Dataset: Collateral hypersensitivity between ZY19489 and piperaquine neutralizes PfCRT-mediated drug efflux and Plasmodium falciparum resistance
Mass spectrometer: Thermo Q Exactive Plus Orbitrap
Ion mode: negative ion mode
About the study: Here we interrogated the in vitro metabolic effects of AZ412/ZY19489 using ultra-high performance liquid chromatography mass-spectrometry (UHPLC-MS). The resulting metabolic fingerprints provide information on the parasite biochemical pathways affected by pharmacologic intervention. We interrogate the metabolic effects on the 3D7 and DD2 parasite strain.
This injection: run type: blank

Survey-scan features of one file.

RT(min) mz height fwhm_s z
20.68 785.519 5.7e4 20 -
20.69 407.292 4.1e5 8 1
20.69 475.319 2.6e5 10 1
20.69 493.329 2.4e5 15 1
20.69 366.266 2.0e5 13 -
20.69 408.240 1.5e5 6 -
20.69 554.455 1.5e5 12 -
20.69 401.259 1.1e5 10 -
20.69 345.240 9.2e4 8 -
20.69 392.282 8.5e4 17 -
20.69 469.284 8.0e4 5 -
20.69 373.263 6.8e4 3 -
20.69 389.246 6.1e4 8 -
20.70 470.405 9.5e4 11 -
20.71 352.323 7.3e4 3 -
20.72 305.176 5.1e5 5 1
20.72 446.275 3.8e5 5 1
20.72 484.413 2.9e5 7 1
20.72 362.271 2.7e5 5 1
20.72 445.278 1.9e5 4 -
20.72 437.376 1.1e5 6 -
20.72 536.407 6.9e4 10 -
20.72 429.240 6.3e4 3 -
20.72 399.295 6.2e4 5 -
20.72 372.332 5.9e4 5 -
20.73 469.402 3.4e5 10 -
20.73 400.286 1.8e5 5 1
20.73 290.177 1.2e5 7 -
20.73 399.360 1.1e5 9 -
20.73 269.224 1.1e5 12 -
20.73 334.203 1.0e5 6 -
20.73 391.275 9.7e4 11 -
20.73 403.274 8.5e4 12 -
20.73 425.275 7.1e4 5 -
20.73 436.263 6.8e4 3 -
20.73 391.297 6.5e4 9 -
20.73 528.475 6.4e4 12 -
20.73 744.557 5.9e4 5 -
20.73 315.266 5.6e4 4 -
20.74 460.308 4.9e5 5 1
20.74 439.274 1.7e5 5 -
20.74 367.297 1.3e5 30 -
20.74 369.313 1.2e5 9 -
20.74 535.376 1.2e5 12 -
20.74 382.276 9.1e4 3 -
20.74 426.287 8.2e4 40 -
20.74 477.370 8.2e4 10 -
20.74 358.239 8.1e4 9 -
20.74 446.292 7.9e4 25 -
20.74 466.293 7.0e4 5 -
20.74 431.313 6.2e4 13 -
20.74 437.267 5.6e4 5 -
20.75 263.166 8.6e4 5 -
20.75 299.223 8.4e4 5 -
20.75 468.345 8.0e4 22 -
20.76 389.282 1.7e5 8 1
20.76 397.381 7.1e4 4 -
20.77 478.338 8.7e4 16 -
20.77 407.256 6.1e4 6 -
20.78 256.192 2.3e5 6 -
20.78 390.339 1.6e5 6 -
20.78 346.261 1.4e5 7 -
20.78 387.243 6.3e4 6 -
20.78 430.374 6.1e4 4 -
20.78 443.293 5.9e4 11 -
20.79 271.228 4.6e5 9 1
20.79 467.386 1.8e5 8 -
20.79 495.454 1.5e5 13 1
20.79 365.318 1.1e5 5 -
20.79 533.433 8.4e4 4 -
20.79 453.290 7.0e4 4 -
20.79 512.287 6.5e4 4 -
20.79 485.397 6.1e4 5 -
20.79 383.264 5.7e4 3 -
20.80 477.334 3.6e5 8 -
20.80 438.287 2.8e5 8 1
20.80 323.235 2.7e5 8 1
20.80 420.361 2.2e5 5 -
20.80 344.224 2.0e5 6 -
20.80 480.297 8.2e4 64 -
20.80 382.297 8.1e4 6 -
20.80 524.444 7.8e4 15 -
20.80 454.330 7.8e4 29 -
20.80 433.321 7.4e4 4 -
20.80 420.324 7.3e4 24 -
20.80 517.329 6.8e4 49 -
20.80 438.306 5.6e4 23 -
20.81 401.303 3.4e5 8 1
20.81 452.303 3.4e5 6 1
20.81 428.258 3.0e5 5 1
20.81 455.277 1.3e5 5 -
20.81 331.240 9.1e4 8 -
20.81 363.303 7.3e4 5 -
20.82 332.260 9.1e4 5 -
20.82 460.248 5.8e4 16 -
20.83 392.245 2.1e5 8 1
20.83 329.245 1.2e5 8 -
20.83 457.285 1.1e5 18 -
20.83 400.271 9.1e4 62 -
20.83 261.198 8.0e4 4 -
